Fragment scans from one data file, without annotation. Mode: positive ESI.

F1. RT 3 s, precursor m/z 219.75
**tall, > 50 %** 116.9413 158.9994 176.0397 201.1262
**medium, 10–50 %** 119.0127 132.8569 177.1102 178.0448 191.1781 202.1614 203.1822
**short, ≤ 10 %** 129.9091 131.0451 149.1369 170.9091 173.0909 190.0403 192.0000

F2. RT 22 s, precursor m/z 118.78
**tall, > 50 %** 57.8169 58.8244
**medium, 10–50 %** 71.7707
**short, ≤ 10 %** 59.9107 90.9852 99.9972

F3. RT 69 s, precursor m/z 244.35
**tall, > 50 %** 224.9424 226.0626 227.0822
**medium, 10–50 %** 147.0758 156.0408 167.9532 185.1181 214.1603 217.1305 228.1833
**short, ≤ 10 %** 99.9098 120.0524 146.0106 148.0563 168.9108 173.0733 181.1299 184.0426 186.0861 199.0024 200.1454 215.0390

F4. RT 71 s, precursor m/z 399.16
**tall, > 50 %** 250.0530 270.1786 380.0797
**medium, 10–50 %** 195.0041 271.1678 285.1035 298.1710 381.1111 382.1652
**short, ≤ 10 %** 240.0000 266.0480 267.1788 268.1818 283.1832 301.2319 302.0909 303.1327 336.2727 354.1855 363.2258 368.0909 383.0542

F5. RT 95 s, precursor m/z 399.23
**tall, > 50 %** 270.1219 380.1250 382.0865
**medium, 10–50 %** 250.0018 271.1389 298.0703 381.0814 383.0585
**short, ≤ 10 %** 129.8649 195.0976 251.1390 266.0474 267.0424 283.1483 299.0000 301.1320 354.0912 355.0898

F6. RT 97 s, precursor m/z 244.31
**tall, > 50 %** 225.0428 226.1189
**medium, 10–50 %** 147.0567 155.9283 167.9632 185.0648 198.0786 217.1607 227.1058
**short, ≤ 10 %** 99.8799 119.9469 145.0527 147.9830 173.1491 181.1011 184.0279 187.1623 199.1446 201.1684 214.2451 215.1688 228.1658

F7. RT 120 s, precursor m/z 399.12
**tall, > 50 %** 270.1515 380.2060
**medium, 10–50 %** 250.1072 271.1454 298.1373 381.1526 382.1068
**short, ≤ 10 %** 238.0909 251.0909 252.2727 269.1305 284.1338 285.1374 301.2032 363.2727 370.1849 383.2167 389.2356

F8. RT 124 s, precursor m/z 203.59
**tall, > 50 %** 142.9235 185.0543
**medium, 10–50 %** 73.9577 112.9306 144.0517 175.1375 186.1324
**short, ≤ 10 %** 157.1818 158.0105 160.9509 161.9550 176.0390

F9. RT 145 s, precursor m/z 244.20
**tall, > 50 %** 224.9966
**medium, 10–50 %** 167.9038 217.1271 226.0584 226.9738
**short, ≤ 10 %** 129.0060 146.0792 147.0585 155.9290 169.9382 174.0014 184.1196 185.0988 186.0877 187.1863 198.0735 199.1731 200.0038 201.2245 214.1882 215.1924 228.0881

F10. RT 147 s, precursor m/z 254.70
**tall, > 50 %** 194.0188 195.0118 237.0583
**medium, 10–50 %** 196.0987 238.0654
**short, ≤ 10 %** 212.0750 220.0958 236.1038

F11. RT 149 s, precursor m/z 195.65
**tall, > 50 %** 167.0172
**medium, 10–50 %** 124.9053 167.9902
**short, ≤ 10 %** 69.9602 97.8531 152.9530 177.9647

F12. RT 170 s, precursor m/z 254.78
**tall, > 50 %** 194.0138 194.9913 237.0361
**medium, 10–50 %** 196.0673 238.0366
**short, ≤ 10 %** 165.1442 208.9974 212.0093 213.1057 218.1275 220.1277 236.0415

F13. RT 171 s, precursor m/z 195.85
**tall, > 50 %** 166.9955
**medium, 10–50 %** 124.8733 168.0662
**short, ≤ 10 %** 69.9480 97.9121 126.0038 152.9430 178.0250

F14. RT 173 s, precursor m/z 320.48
**tall, > 50 %** 139.9248
**medium, 10–50 %** 189.9417 191.9836 204.1352 301.1684 303.0343
**short, ≤ 10 %** 158.8722 188.0589 191.0898 201.0020 203.0396 205.0457 260.2570 261.1216 276.0602 277.1730 292.1935 302.1408 304.1858

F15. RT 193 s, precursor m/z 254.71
**tall, > 50 %** 194.0651 195.0483 237.0092
**medium, 10–50 %** 196.1085 238.1777
**short, ≤ 10 %** 165.0417 210.0510 212.0661 220.1645 236.0570

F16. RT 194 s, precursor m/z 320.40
**tall, > 50 %** 139.9181
**medium, 10–50 %** 192.0134 204.1048 301.1547 302.0974 303.0963
**short, ≤ 10 %** 158.9202 188.1046 189.9991 191.0873 245.0052 261.0720 304.1293

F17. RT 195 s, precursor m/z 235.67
**tall, > 50 %** 162.0149 165.9497 207.0978
**medium, 10–50 %** 109.9070 117.9023 137.9630 189.9363 217.0248
**short, ≤ 10 %** 69.9711 111.0268 122.0489 132.1092 148.8916 163.1111 167.0401 174.0926 191.0522 191.9834 208.0996 218.1148

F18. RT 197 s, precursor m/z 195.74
**tall, > 50 %** 166.9970
**medium, 10–50 %** 124.9231 167.9689
**short, ≤ 10 %** 69.9178 97.8966 152.9484 178.0059

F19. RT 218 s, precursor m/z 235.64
**tall, > 50 %** 161.9571 165.9520 207.0039
**medium, 10–50 %** 109.9374 117.8973 137.9634 189.9454 217.0955
**short, ≤ 10 %** 69.8799 110.9731 132.0529 138.9122 148.9953 163.0930 167.0471 174.0877 191.0906 192.0757 208.0055 218.1104

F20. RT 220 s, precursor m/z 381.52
**tall, > 50 %** 362.1687 363.0985 364.1385
**medium, 10–50 %** 195.0777 249.0887 251.1276 263.0479 264.1847 265.1316 267.1315 280.1776 283.2298 284.1830 285.2449 290.2519 291.0823 336.1104
**short, ≤ 10 %** 117.9542 191.1818 275.1818 345.1302 352.0477

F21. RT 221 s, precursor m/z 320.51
**tall, > 50 %** 139.9272
**medium, 10–50 %** 189.9633 191.9492 204.1336 301.0876 302.1268 303.0543
**short, ≤ 10 %** 158.8471 175.1785 188.0255 191.0397 200.9913 260.2234 261.1225 274.2260 275.2674 304.1536

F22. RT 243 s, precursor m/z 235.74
**tall, > 50 %** 161.9996 165.9380 207.0291
**medium, 10–50 %** 109.9763 117.9956 137.9973 190.0195 216.9815
**short, ≤ 10 %** 69.9218 110.9953 138.9677 148.9806 163.0628 167.0174 191.1375 192.1110 208.0790 218.1133 219.0805

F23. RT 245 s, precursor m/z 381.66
**tall, > 50 %** 362.2238 363.2227 364.2242
**medium, 10–50 %** 264.2477 265.1014 266.0424 267.1361 280.1289 283.2294 285.2455 336.1777 337.1409 338.2380 365.2194
**short, ≤ 10 %** 198.0466 234.0446 235.1959 249.2325 268.1404 282.2246 321.0863 350.3100

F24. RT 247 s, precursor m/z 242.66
**tall, > 50 %** 225.0352
**medium, 10–50 %** 145.0660 146.9969 167.8654 173.0930 184.0147 185.0330 213.0675 214.1675 226.1967
**short, ≤ 10 %** 109.9484 134.0993 136.0468 146.0358 148.0541 160.1086 172.1715 183.1113 186.1238 198.1095 212.1589 224.1329

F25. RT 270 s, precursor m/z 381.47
**tall, > 50 %** 362.2093 363.1368 364.1343
**medium, 10–50 %** 251.1013 264.1295 265.1141 267.1011 280.2370 283.1461 285.1152 290.0512 336.1474 337.0680
**short, ≤ 10 %** 195.0871 235.1838 249.1809 250.1748 266.1801 282.0102 290.7253 350.0928 352.1822

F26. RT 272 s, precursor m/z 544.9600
**tall, > 50 %** 526.1180 527.2940
**medium, 10–50 %** 416.2387 424.0577 430.2355 501.3584 508.3175 509.2761 528.2249
**short, ≤ 10 %** 171.9091 203.0000 364.1247 364.9570 413.2179 417.2274 425.2259 471.9091 484.1818 500.4546 514.7273 525.2728 535.0909

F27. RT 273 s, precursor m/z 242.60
**tall, > 50 %** 225.0421
**medium, 10–50 %** 144.9733 147.0051 167.8551 184.0862 185.1041 186.1250 213.1901 226.2064
**short, ≤ 10 %** 110.0089 134.0505 136.1112 148.0396 160.0388 172.0878 173.0785 183.0598 197.1092 198.2080 212.1344 214.1783 224.1263

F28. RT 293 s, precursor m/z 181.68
**tall, > 50 %** 118.8544 164.9799
**medium, 10–50 %** 125.0234 135.9514 136.9700 153.0837 154.0172 163.0043 163.9147
**short, ≤ 10 %** 69.9397 111.9630 126.0087 137.9607 140.0272 149.0348 152.0000 155.0118 166.0909 167.1327

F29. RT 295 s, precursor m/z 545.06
**tall, > 50 %** 365.1248 526.2341 527.2638 528.1943
**medium, 10–50 %** 364.2197 382.3177 416.2286 424.2133 425.2086 428.3221 429.1837 448.3156 485.5029
**short, ≤ 10 %** 386.4546 413.0000 414.1818 440.0909 501.3636 509.1818 528.7273

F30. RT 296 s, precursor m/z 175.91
**tall, > 50 %** 157.0135 158.0143
**medium, 10–50 %** 115.8605 130.0722 158.8778
**short, ≤ 10 %** 113.9692 116.9167 131.0907 133.0532 140.1753 147.0003 148.0035 159.9273

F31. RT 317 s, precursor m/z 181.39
**tall, > 50 %** 118.9105 165.0105
**medium, 10–50 %** 124.9621 136.0621 137.0329 139.9978 149.0033 153.0155 153.9657 162.8528 164.0849
**short, ≤ 10 %** 83.9555 111.9706 119.9022 137.9064 152.0066 155.0014 162.1818 166.0909 167.1374

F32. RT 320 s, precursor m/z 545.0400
**tall, > 50 %** 526.3181 527.2673
**medium, 10–50 %** 364.0831 365.1764 424.2874 429.9563 431.3056 501.2755 502.3151 528.2551
**short, ≤ 10 %** 382.1365 383.0000 397.2280 399.1387 415.0909 417.1362 425.4105 427.3265 439.3201 447.5046 500.2727 508.3228

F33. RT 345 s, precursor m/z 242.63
**tall, > 50 %** 224.9733
**medium, 10–50 %** 145.0796 147.1120 167.9224 173.1146 184.0845 224.0818 226.1913
**short, ≤ 10 %** 109.9927 129.0499 134.0500 136.0885 148.0684 159.9962 172.0392 185.0477 186.1314 199.1732 200.0797 212.1802 213.1170 214.1680

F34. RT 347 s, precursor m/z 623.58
**tall, > 50 %** 323.2112 423.2458 523.2560 605.4105 606.3794
**medium, 10–50 %** 306.2903 406.2912 424.2209 506.2617 524.3398 579.3667 604.2941 607.4264
**short, ≤ 10 %** 223.1696 279.2862 324.2971 405.2014 441.2653 504.2729 547.4598 580.3537 587.2785

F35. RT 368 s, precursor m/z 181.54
**tall, > 50 %** 118.8413 165.0085
**medium, 10–50 %** 111.9675 124.9630 136.0130 137.0152 140.0531 153.0593 153.9929 162.9888 164.0337
**short, ≤ 10 %** 69.9188 119.9929 126.0938 138.0494 138.8604 148.9487 154.9585 167.0939

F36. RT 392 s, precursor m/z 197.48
**tall, > 50 %** 153.9601 169.0741
**medium, 10–50 %** 137.9826 155.0874 168.0502 170.0596 179.0134 180.0243 181.0237
**short, ≤ 10 %** 141.0038 152.0524 153.0110 156.0933 156.9560 163.0433 166.9083 182.1069 182.9922

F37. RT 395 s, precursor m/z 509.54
**tall, > 50 %** 329.0164 475.1128 491.1038
**medium, 10–50 %** 330.0747 364.1395 476.2283 492.2168
**short, ≤ 10 %** 208.9913 311.0573 382.2444 388.1753 393.0472 395.0838 413.1815 445.1853 450.1829 451.3635 457.1877 465.0914 466.2910 490.2621 493.3142

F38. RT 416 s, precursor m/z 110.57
**tall, > 50 %** 82.8263 92.8184
**medium, 10–50 %** 82.0072
**short, ≤ 10 %** 78.8630 91.9258 93.9187

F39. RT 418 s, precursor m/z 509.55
**tall, > 50 %** 329.0400 475.1325 491.1314
**medium, 10–50 %** 330.1552 364.1810 476.1414 492.2659
**short, ≤ 10 %** 209.0766 238.9892 251.0198 295.0638 311.1036 381.2326 382.2097 388.0990 388.9968 395.2686 413.1833 445.1847 450.2549 490.2735 493.3390

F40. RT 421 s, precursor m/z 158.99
**tall, > 50 %** 111.9951 115.9940
**medium, 10–50 %** 69.9375 113.0305 115.0106 140.9923
**short, ≤ 10 %** 140.0403

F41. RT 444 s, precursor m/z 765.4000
**tall, > 50 %** 640.2158 696.7656 742.9500 746.5673 747.3491
**medium, 10–50 %** 354.1673 512.2239 574.2406 653.2405 668.5917 669.4520 675.3326 690.8046 697.4099 698.0409 700.0217 734.2189 734.9113 739.3172 748.1891 754.9521 755.8007

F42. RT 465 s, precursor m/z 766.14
**tall, > 50 %** 640.3120 668.3541 696.8763 746.8397 747.5624 755.8189
**medium, 10–50 %** 354.1438 461.2393 512.2847 641.3591 668.9543 690.8459 691.4635 697.3959 697.9020 699.7980 700.3450 739.4426 740.4648 742.9127 748.4893 750.8939

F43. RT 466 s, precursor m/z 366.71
**tall, > 50 %** 202.9274 203.9771 264.0478
**medium, 10–50 %** 205.0677 251.0659 268.1150 306.1077 322.1063 348.0838 349.0988
**short, ≤ 10 %** 166.0086 185.9932 246.0809 249.0336 252.1013 265.2072 267.1728 269.1812 276.0934 329.9983 347.2775 350.0119

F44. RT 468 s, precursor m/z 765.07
**tall, > 50 %** 640.2894 746.6084
**medium, 10–50 %** 354.3213 421.1705 512.2630 641.3688 668.5120 675.2277 690.7706 696.7737 697.3802 699.8917 700.5392 733.7209 739.2117 742.1560 742.8530 743.4578 747.3096 751.1526
**short, ≤ 10 %** 688.0392 734.3911

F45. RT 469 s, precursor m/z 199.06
**tall, > 50 %** 153.9814 180.8826
**medium, 10–50 %** 137.9447 153.0089 154.9516 170.0751 171.1243 180.0453 182.0583 183.0868
**short, ≤ 10 %** 86.0110 138.9522 152.1051 156.0465 157.0952 158.0451 166.0831 167.0891 169.1767 172.1357 184.1405 185.1275

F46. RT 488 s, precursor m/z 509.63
**tall, > 50 %** 329.0855 475.1569 491.0755
**medium, 10–50 %** 330.2022 364.0819 476.2413 492.1979
**short, ≤ 10 %** 209.0457 295.0449 311.1248 346.3125 362.1953 365.2152 381.2190 394.1337 395.3816 445.1292 464.2753 465.2723 466.2368 490.2088 493.2794

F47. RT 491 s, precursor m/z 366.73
**tall, > 50 %** 203.0253 203.9249 264.1066
**medium, 10–50 %** 205.0372 251.0750 268.1699 306.0048 348.1974 349.2308
**short, ≤ 10 %** 186.0484 208.0321 237.1885 246.0084 249.1592 265.1962 267.0737 269.1756 270.0962 276.1364 307.1454 322.2047 330.2276

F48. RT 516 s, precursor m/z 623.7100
**tall, > 50 %** 423.2018 523.3639 605.2924 606.3121
**medium, 10–50 %** 306.2442 323.2673 406.2639 424.2042 506.3450 524.3458 604.2231 607.3683
**short, ≤ 10 %** 223.1353 279.2771 324.3398 405.1906 441.3028 452.3739 462.3248 547.4291 578.2749 579.2720

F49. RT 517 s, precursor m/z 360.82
**tall, > 50 %** 240.0648 244.9877
**medium, 10–50 %** 213.9537 246.2110 316.2388 324.9933 342.0404 343.1443
**short, ≤ 10 %** 118.0909 181.0937 212.1320 232.1278 241.1467 274.2302 291.0421 330.1317 331.1397 344.1818

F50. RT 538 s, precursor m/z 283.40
**tall, > 50 %** 151.8672 154.0049 265.1352 266.0255
**medium, 10–50 %** 150.0668 192.0655 192.9731 237.1228 264.0757
**short, ≤ 10 %** 151.0912 152.9186 219.0186 223.0055 238.0974 239.0880 246.0379 247.0793 250.1989 255.1848 267.1811 273.0031 274.1748

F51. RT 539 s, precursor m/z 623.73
**tall, > 50 %** 423.2370 523.2899 605.4056 606.3417
**medium, 10–50 %** 323.2892 406.2784 424.2959 506.3294 524.4300 604.4036 607.3621
**short, ≤ 10 %** 223.0924 306.1924 324.0942 405.3112 452.4385 507.2306 509.1816 547.4532 578.4516 579.4012 580.5679

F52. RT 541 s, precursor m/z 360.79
**tall, > 50 %** 240.1034 245.0160
**medium, 10–50 %** 214.0129 241.1675 246.0918 325.0114 342.1858 343.2021 344.1414
**short, ≤ 10 %** 157.9091 180.0438 199.0465 201.9594 228.0465 229.0456 231.9592 244.1278 314.3159 316.1297 330.2063 346.2267

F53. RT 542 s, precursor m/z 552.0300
**tall, > 50 %** 533.2870 534.2042 535.2979 537.2083
**medium, 10–50 %** 372.1747 405.1646 435.3183 436.2492 437.2913 439.2318 507.3170 519.3708 520.3202 536.2852 538.0907
**short, ≤ 10 %** 209.9587 252.1403 420.1818 424.1360 440.3236 490.1370 509.3636

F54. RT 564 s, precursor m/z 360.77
**tall, > 50 %** 240.1911 244.9883
**medium, 10–50 %** 213.9846 325.0130 342.2106 343.1758 344.1725
**short, ≤ 10 %** 175.0909 179.9542 213.0450 228.0470 241.1935 246.0947 301.1387 316.2617 317.0443 318.1830 330.2727

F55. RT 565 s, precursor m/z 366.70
**tall, > 50 %** 202.9367 204.0642 264.0952 348.1335
**medium, 10–50 %** 205.0293 251.1383 265.2065 306.1234 349.2647 350.1768
**short, ≤ 10 %** 207.9968 219.2318 234.0424 245.9562 249.1717 252.1282 267.1265 268.1875 276.0054 321.2303 322.2205 323.2363

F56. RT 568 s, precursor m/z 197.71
**tall, > 50 %** 153.9788 168.9785
**medium, 10–50 %** 137.9958 155.0012 170.0433 179.0036 179.9043 180.9766
**short, ≤ 10 %** 71.9541 84.0072 112.0447 152.0086 152.9063 155.9144 157.1877 166.0475 168.1732 182.0908 183.1022

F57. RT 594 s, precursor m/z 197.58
**tall, > 50 %** 153.9392 168.9967
**medium, 10–50 %** 138.0231 155.0379 156.0617 170.0741 179.0627 180.0654 180.9879
**short, ≤ 10 %** 69.9502 83.9511 85.9605 152.0516 152.9655 166.1776 167.0482 167.9595 182.0474 183.1188

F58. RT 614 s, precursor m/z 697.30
**tall, > 50 %** 577.2258 652.2782 653.1711 679.3214
**medium, 10–50 %** 517.2735 549.3925 578.3312 637.3011 638.3604 655.4312 678.4843 680.2681
**short, ≤ 10 %** 481.2727 530.9471 536.1848 550.5906 576.2611 582.4548 583.2728 599.1818 654.3568 661.4542

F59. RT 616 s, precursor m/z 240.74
**tall, > 50 %** 183.9481 222.9729
**medium, 10–50 %** 95.9836 107.9084 134.0509 145.0943 147.0951 150.9273 170.0857 171.1581 182.0574 183.0702 185.1029 197.1286 198.2047 210.0757 211.0466 212.0989 222.0594 224.1772 225.1150
**short, ≤ 10 %** 159.0437

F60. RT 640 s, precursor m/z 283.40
**tall, > 50 %** 151.8904 153.9852 265.0236
**medium, 10–50 %** 150.0175 193.1786 239.1268 266.1529 273.1053 273.7461
**short, ≤ 10 %** 151.0112 169.0170 170.0408 219.0424 236.2654 237.1072 238.0816 240.0874 247.1278 250.2385 251.1013 264.0702 267.0478

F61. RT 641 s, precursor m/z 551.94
**tall, > 50 %** 435.1933 533.1721 534.1583 537.1674
**medium, 10–50 %** 207.8736 209.9812 372.1967 432.1469 436.2116 437.3598 438.1842 508.2298 509.2658 515.3242 519.2772 532.3691 535.3889 536.2645 538.3135
**short, ≤ 10 %** 371.0794 419.2234 439.0941

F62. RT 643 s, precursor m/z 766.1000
**tall, > 50 %** 640.2489 697.0124 699.7567 746.8118 747.4155 756.0460
**medium, 10–50 %** 354.2004 512.3179 641.2012 653.3929 668.2983 675.3026 690.9089 700.3531 733.9230 734.5029 739.3197 742.7039 743.4138 744.1575 748.3719 750.9157

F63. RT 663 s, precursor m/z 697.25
**tall, > 50 %** 577.2529 652.3091
**medium, 10–50 %** 517.3486 549.3202 578.2018 637.2477 653.3217 654.3028 655.3956 678.3393 679.2299 680.2691
**short, ≤ 10 %** 354.9091 533.3182 535.2803 550.1406 589.2797 590.3595 638.4114 651.5033

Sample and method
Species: Streptomyces griseus
Acquired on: LTQ FT
Preparation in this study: Colonies on agar sampled directly by nanoDESI-MS on an LTQ FT instrument.
Extract: non-polar
Time: day 3
Material: colony on agar
Treatment: actinobacterial signaling metabolite (HYM)
Method: nanoDESI-MS, LTQ FT
Title: Streptomyces griseus vs. bacterial signaling metabolite
